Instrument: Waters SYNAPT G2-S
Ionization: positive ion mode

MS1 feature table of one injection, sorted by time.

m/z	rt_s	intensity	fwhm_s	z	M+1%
602.5148	495	3.8e2	20	-	-
165.9898	495	3.3e2	45	-	-
133.0631	495	3.0e2	29	-	-
170.0945	495	2.4e2	21	-	-
243.2098	497	8.6e2	11	-	-
99.0796	497	5.2e2	8	-	-
301.0694	497	1.8e2	11	-	-
215.8882	497	1.6e2	16	-	-
185.1155	497	1.4e2	25	-	-
359.2392	499	4.6e2	9	-	-
581.2518	499	3.7e2	13	-	-
175.1310	499	3.4e2	6	-	-
261.1283	499	3.2e2	8	-	-
209.1523	499	2.9e2	29	-	-
137.9628	499	2.8e2	89	-	-
130.9321	499	2.3e2	14	-	-
236.9378	499	2.0e2	31	-	-
668.3444	501	1.1e3	8	-	-
273.1635	501	4.6e2	25	-	-
283.1852	501	4.3e2	11	-	-
735.2680	501	2.5e2	9	-	-
429.2358	501	1.8e2	12	-	-
235.1673	501	1.8e2	22	-	-
159.1148	501	1.7e2	16	-	-
179.1043	501	1.1e2	21	-	-
717.2706	503	6.9e2	12	-	-
413.2631	503	2.6e2	36	-	-
191.9390	503	2.1e2	37	-	-
233.0775	503	2.0e2	34	-	-
104.0082	503	1.9e2	18	-	-
584.4120	505	1.1e3	11	-	-
173.0769	505	3.3e2	20	-	-
156.0408	507	4.8e2	40	-	-
295.2233	507	2.6e2	24	-	-
145.9282	507	1.8e2	27	-	-
101.9635	507	1.6e2	20	-	-
827.2863	507	1.2e2	11	-	-
182.1886	510	1.2e3	115	1	16
182.9602	510	5.0e2	7	-	-
249.1797	510	3.0e2	25	-	-
229.8913	510	2.8e2	42	-	-
507.2145	510	1.3e2	13	-	-
873.7695	512	1.3e3	17	-	-
273.1071	512	9.2e2	6	-	-
322.1785	512	5.5e2	14	-	-
841.6626	512	2.5e2	9	-	-
528.7622	512	2.4e2	24	-	-
143.9577	512	2.2e2	46	-	-
174.1266	512	1.9e2	36	-	-
603.5192	513	2.1e2	30	-	-
476.1647	513	1.7e2	20	-	-
894.7300	515	3.9e2	26	-	-
601.4981	515	2.6e2	16	-	-
144.9812	515	1.9e2	46	-	-
263.2343	517	6.3e2	10	-	-
896.6980	517	6.1e2	17	-	-
140.9609	517	5.0e2	28	-	-
245.2245	517	4.4e2	8	-	-
874.7782	517	4.0e2	19	1	81
427.2773	517	3.1e2	38	-	-
247.1658	517	2.0e2	26	-	-
105.9529	517	1.3e2	16	-	-
846.3808	519	8.7e2	6	-	-
291.1925	519	4.8e2	10	-	-
331.2076	519	2.7e2	23	-	-
783.3156	519	2.3e2	35	-	-
271.1656	519	1.5e2	32	-	-
883.7586	521	4.2e2	32	-	-
395.3635	521	2.9e2	49	-	-
947.7220	521	1.8e2	19	-	-
769.2947	521	1.6e2	15	-	-
126.9587	523	3.2e2	58	-	-
211.1663	523	2.9e2	18	-	-
315.1936	523	2.6e2	8	-	-
460.1914	523	2.4e2	39	-	-
218.1520	523	1.9e2	34	-	-
416.3675	525	4.5e2	10	-	-
243.8825	525	3.2e2	41	-	-
599.2672	527	1.0e3	11	-	-
279.2286	527	8.4e2	8	-	-
280.0936	527	8.4e2	109	-	-
333.1479	527	8.3e2	13	-	-
571.2370	527	7.5e2	11	-	-
95.0847	527	7.3e2	8	-	-
173.1311	527	5.5e2	9	-	-
161.1313	527	4.7e2	19	-	-
135.1159	527	4.1e2	29	-	-
149.1312	527	4.1e2	33	-	-
159.1156	527	3.5e2	15	-	-
203.1776	527	3.1e2	15	-	-
123.1153	527	2.9e2	21	-	-
867.6824	527	2.8e2	10	-	-
182.9588	527	2.3e2	17	-	-
131.0843	527	2.3e2	13	-	-
177.0651	527	2.0e2	47	-	-
175.1470	527	1.9e2	32	-	-
676.2569	527	1.7e2	13	-	-
457.2854	527	1.7e2	18	-	-
578.3980	527	1.4e2	32	-	-
277.2119	527	1.3e2	9	-	-
194.1155	529	3.4e2	33	-	-
599.4082	529	3.2e2	19	-	-
240.8841	529	2.9e2	29	-	-
924.8008	529	2.4e2	31	-	-
309.0598	529	2.2e2	25	-	-
199.1785	529	1.9e2	64	-	-
213.1071	529	1.6e2	43	-	-
322.1764	531	5.4e2	9	-	-
326.2121	531	2.1e2	19	-	-
229.8904	531	1.9e2	35	-	-
239.0877	531	1.6e2	19	-	-
251.1949	531	1.5e2	15	-	-
447.3434	535	7.8e2	35	-	-
285.0913	535	6.1e2	9	-	-
874.7658	535	5.3e2	11	-	-
334.1671	535	4.0e2	46	-	-
897.6943	535	3.7e2	7	-	-
184.8830	535	3.5e2	64	-	-
113.0586	535	3.0e2	43	-	-
141.9575	535	1.5e2	24	-	-
176.1177	537	1.2e3	6	-	-
133.0633	537	1.1e3	9	-	-
215.1778	537	2.2e2	26	-	-
365.2039	537	1.8e2	21	-	-
117.0696	537	1.5e2	27	-	-
215.8870	537	1.4e2	19	-	-
283.0750	538	1.0e3	12	-	-
437.3081	538	8.2e2	6	-	-
241.2136	538	5.2e2	15	-	-
145.0995	538	2.9e2	19	-	-
97.9680	538	2.4e2	19	-	-
528.7667	538	2.2e2	19	-	-
605.3435	538	2.1e2	18	-	-
163.1462	538	2.0e2	12	-	-
852.7019	538	2.0e2	39	-	-
947.7214	538	1.7e2	10	-	-
356.2940	538	1.5e2	17	-	-
223.1668	538	1.5e2	23	-	-
183.1914	538	1.4e2	15	-	-
275.1065	540	9.1e2	11	-	-
901.7848	540	4.4e2	25	-	-
679.3716	540	4.3e2	10	-	-
868.6825	540	3.7e2	19	-	-
140.9958	540	2.5e2	68	-	-
331.2041	540	2.1e2	14	-	-
448.3467	540	2.0e2	15	-	-
357.2368	540	1.3e2	18	-	-
460.3523	542	6.8e2	54	-	-
429.2908	542	5.3e2	8	-	-
233.1875	542	4.4e2	14	-	-
413.2618	544	2.6e2	35	-	-
884.7544	544	2.3e2	21	-	-
570.5051	544	2.1e2	8	-	-
869.6703	544	1.8e2	26	-	-
312.3592	546	1.2e3	6	-	-
257.1882	546	1.0e3	8	-	-
896.7108	546	5.2e2	27	-	-
311.2559	546	4.4e2	10	-	-
237.2197	546	3.9e2	14	-	-
919.7541	546	3.7e2	20	-	-
301.0724	546	2.5e2	57	-	-
261.1273	546	1.8e2	22	-	-
429.2344	546	1.4e2	27	-	-
449.2607	546	1.4e2	16	-	-
383.2546	548	3.3e2	28	-	-
927.7987	548	2.9e2	14	-	-
81.0692	548	2.0e2	16	-	-
903.7740	548	1.5e2	21	-	-
271.1506	548	1.3e2	10	-	-
479.2683	551	9.1e2	10	-	-
601.4197	551	2.7e2	8	-	-
894.7504	551	1.6e2	18	-	-
105.0323	553	8.5e2	12	-	-
277.2128	553	4.2e2	12	-	-
228.2663	553	3.4e2	91	-	-
177.1257	553	3.4e2	58	-	-
101.9634	553	1.4e2	20	-	-
879.7225	555	1.3e3	35	-	-
269.2055	555	1.3e3	10	-	-
388.2071	555	1.0e3	15	-	-
460.8541	555	6.7e2	20	-	-
868.6739	555	5.7e2	20	-	-
647.2960	555	5.0e2	6	-	-
118.0637	555	3.7e2	16	-	-
182.9601	555	2.4e2	38	-	-
430.3879	555	2.2e2	20	-	-
138.9696	555	2.2e2	26	-	-
429.2766	555	2.2e2	22	-	-
839.4832	555	1.7e2	20	-	-
243.2075	555	1.6e2	22	-	-
696.5347	555	1.4e2	18	-	-
584.2988	557	1.2e3	11	-	-
875.7621	557	2.8e2	27	-	-
528.7642	557	2.4e2	29	-	-
338.3385	557	1.8e2	24	-	-
251.1620	560	4.0e2	15	-	-
143.9576	560	2.4e2	20	-	-
243.8830	560	2.3e2	24	-	-
245.2247	562	9.7e2	9	-	-
467.2233	562	7.1e2	15	-	-
121.0276	562	6.4e2	26	-	-
341.1924	562	2.6e2	34	-	-
91.0535	564	1.2e3	10	-	-
219.1725	564	8.1e2	13	-	-
858.5844	564	3.0e2	34	-	-
673.3782	566	3.7e2	15	-	-
851.7094	566	3.3e2	20	-	-
126.9596	568	3.3e2	35	-	-
658.4069	568	2.8e2	22	-	-
125.9848	568	2.1e2	12	-	-
306.2748	568	2.0e2	28	-	-
901.7274	568	1.7e2	10	-	-
962.4053	570	8.7e2	10	1	49
978.3797	570	8.6e2	10	1	41
893.7380	570	6.5e2	10	-	-
924.8018	570	4.1e2	14	-	-
370.2122	570	2.9e2	12	-	-
461.3552	570	2.8e2	40	-	-
337.1642	570	2.6e2	28	-	-
219.2091	570	2.2e2	12	-	-
904.7789	572	3.1e2	18	-	-
448.3480	572	2.4e2	12	-	-
877.7746	572	2.3e2	20	-	-
920.7654	572	1.7e2	24	-	-
83.0849	572	1.3e2	18	-	-
868.6731	574	6.5e2	33	-	-
657.4070	574	4.6e2	51	-	-
273.1657	574	4.4e2	20	-	-
839.2885	574	3.0e2	20	-	-
229.1389	574	2.6e2	57	-	-
919.7770	574	2.3e2	22	-	-
101.9641	574	1.7e2	22	-	-
618.4207	576	1.2e3	8	1	39
583.4108	576	4.1e2	15	-	-
825.6853	576	3.0e2	10	-	-
118.0859	576	2.9e2	31	-	-
522.3426	576	2.4e2	16	-	-
322.1760	576	2.4e2	22	-	-
839.4970	576	1.7e2	14	-	-
123.1157	576	1.6e2	48	-	-
365.2048	576	1.5e2	20	-	-
447.3448	578	8.0e2	22	2	68
852.7017	578	3.1e2	20	-	-
102.9538	578	2.1e2	59	-	-
378.2580	580	6.6e2	14	-	-
194.1157	580	1.9e2	22	-	-
663.4233	584	4.6e2	14	-	-
126.9574	584	2.9e2	12	-	-
743.6074	584	2.1e2	12	-	-
597.4136	586	5.5e2	10	-	-
313.2095	586	3.3e2	24	-	-
952.8203	586	2.9e2	10	-	-
81.0693	586	2.7e2	26	-	-
875.7702	588	1.1e3	12	-	-
531.3432	588	8.3e2	6	-	-
575.3717	588	6.4e2	6	-	-
927.7216	588	2.1e2	18	-	-
943.6917	588	1.7e2	14	-	-
843.6673	588	1.7e2	15	-	-
922.7676	588	1.5e2	12	-	-
810.5483	590	7.4e2	14	-	-
903.7861	590	5.6e2	19	-	-
895.7415	590	4.4e2	10	-	-
465.3370	590	4.2e2	13	-	-
177.0650	590	1.8e2	24	-	-
618.4190	592	1.2e3	8	-	-
619.4265	592	9.7e2	13	-	-
722.4994	592	8.9e2	8	-	-
601.4202	592	8.5e2	10	-	-
283.2218	592	7.2e2	10	-	-
617.4089	592	5.1e2	21	-	-
911.7188	592	3.8e2	22	-	-
460.8561	592	3.7e2	13	-	-
327.2470	592	3.5e2	10	-	-
199.1795	592	2.8e2	13	-	-
898.8486	592	2.3e2	8	-	-
187.1251	592	2.2e2	26	-	-
261.1264	592	2.1e2	8	-	-
841.2866	592	1.8e2	33	-	-
634.4490	594	7.4e2	8	-	-
470.3401	594	4.0e2	13	-	-
919.7870	594	3.4e2	27	-	-
563.5009	594	3.4e2	16	-	-
944.7114	594	2.5e2	46	-	-
291.2297	594	2.3e2	20	-	-
149.1305	594	2.2e2	31	-	-
907.7036	594	2.1e2	15	-	-
876.7819	594	1.8e2	18	-	-
590.4198	596	1.1e3	8	-	-
265.2503	596	9.1e2	29	-	-
600.4041	596	6.7e2	24	-	-
165.9894	596	3.4e2	22	-	-
147.1153	596	1.7e2	26	-	-
502.3690	598	9.4e2	8	-	-
489.2070	598	5.3e2	22	-	-
269.2453	598	3.2e2	13	-	-
869.6935	598	2.2e2	13	-	-
133.0850	598	2.0e2	48	-	-
441.3167	601	7.9e2	12	-	-
671.3650	601	7.3e2	29	1	52
908.7770	601	6.9e2	14	-	-
442.3480	601	6.1e2	6	-	-
754.5402	601	5.2e2	12	-	-
641.4051	601	4.0e2	20	-	-
614.4797	601	3.5e2	35	-	-
458.3408	601	3.1e2	8	-	-
617.4224	601	3.1e2	17	-	-
243.8825	601	2.1e2	16	-	-
177.1619	601	1.9e2	11	-	-
846.3804	601	1.6e2	24	-	-
904.7783	603	4.2e2	18	-	-
126.9588	603	4.0e2	23	-	-
315.1727	603	3.7e2	20	-	-
337.1632	603	3.0e2	35	-	-
853.7268	603	2.8e2	16	-	-
402.3553	603	2.0e2	16	-	-
551.4284	603	1.9e2	27	-	-
869.6753	605	4.7e2	50	-	-
937.7229	605	3.4e2	32	-	-
317.2445	605	3.1e2	22	-	-
273.1636	605	2.7e2	31	-	-
820.7376	608	3.4e2	36	-	-
143.9578	608	2.9e2	24	-	-
732.5546	608	2.6e2	18	-	-
520.4673	610	4.8e2	20	-	-
821.7336	610	4.6e2	37	-	-
921.7657	610	4.0e2	18	-	-
536.3645	610	4.0e2	12	-	-
896.7534	610	3.7e2	35	-	-
927.7076	610	3.3e2	12	-	-
257.1878	610	3.0e2	23	-	-
733.4635	610	2.9e2	38	-	-
247.2407	610	2.7e2	27	-	-
445.3619	612	4.5e2	15	-	-
629.5383	612	4.0e2	29	-	-
731.4536	612	3.9e2	35	-	-
873.8283	612	3.7e2	33	-	-
970.7211	612	2.2e2	16	-	-
297.2374	615	1.1e3	8	-	-
287.0777	615	5.5e2	41	-	-
903.8106	615	4.3e2	18	-	-
769.6285	615	3.9e2	22	-	-
167.1052	615	2.8e2	17	-	-
972.7438	615	2.7e2	24	-	-
514.3565	617	1.1e3	9	-	-
228.2302	617	9.7e2	17	-	-
110.0705	617	2.7e2	14	-	-
228.2672	617	2.6e2	31	-	-
427.2973	617	2.4e2	8	-	-
856.7970	619	4.5e2	15	-	-
383.2551	619	4.4e2	17	-	-
525.4644	619	3.4e2	32	-	-
883.8024	619	3.4e2	18	-	-
867.7264	619	3.0e2	32	-	-
658.4698	619	2.9e2	15	-	-
825.6887	619	2.7e2	33	-	-
545.4546	619	1.9e2	20	-	-
429.2729	621	1.1e3	15	-	-
830.7311	621	4.5e2	19	-	-
943.7111	621	3.7e2	42	-	-
855.8137	621	3.4e2	18	-	-
161.1308	621	3.3e2	21	-	-
955.7634	621	3.3e2	35	-	-
971.7336	621	3.2e2	39	-	-
614.4471	621	3.0e2	20	-	-
905.7800	621	2.6e2	19	-	-
605.5391	623	7.5e2	15	-	-
869.6867	623	4.3e2	18	-	-
147.1151	623	4.0e2	21	-	-
952.8108	623	3.9e2	21	-	-
133.0624	623	3.0e2	14	-	-
898.7001	623	2.8e2	31	-	-
149.0219	623	2.7e2	25	-	-
297.2374	625	1.1e3	12	-	-
357.2359	625	6.0e2	25	-	-
855.6758	625	5.1e2	32	-	-
901.6991	625	4.1e2	13	-	-
935.7022	625	3.0e2	25	-	-
356.2935	625	2.6e2	17	-	-
656.3740	627	1.3e3	14	-	-
291.2007	627	6.1e2	25	-	-
594.4425	627	2.3e2	31	-	-
581.4118	630	4.9e2	12	-	-
707.4548	630	4.1e2	19	-	-
592.4957	630	3.0e2	14	-	-
580.5283	630	2.9e2	23	-	-
885.7632	633	9.9e2	23	-	-
505.3846	633	6.2e2	38	-	-
881.8288	633	5.2e2	18	-	-
550.3831	633	5.2e2	12	-	-
861.7650	633	4.2e2	25	-	-
818.3521	633	3.8e2	41	-	-
831.7324	633	3.3e2	30	-	-
322.1781	633	3.2e2	34	-	-
397.3788	635	8.0e2	14	-	-
898.8515	635	7.3e2	34	-	-
872.8326	635	6.6e2	21	-	-
937.7370	635	5.4e2	14	-	-
538.4856	635	4.7e2	46	-	-
340.2892	635	3.8e2	45	-	-
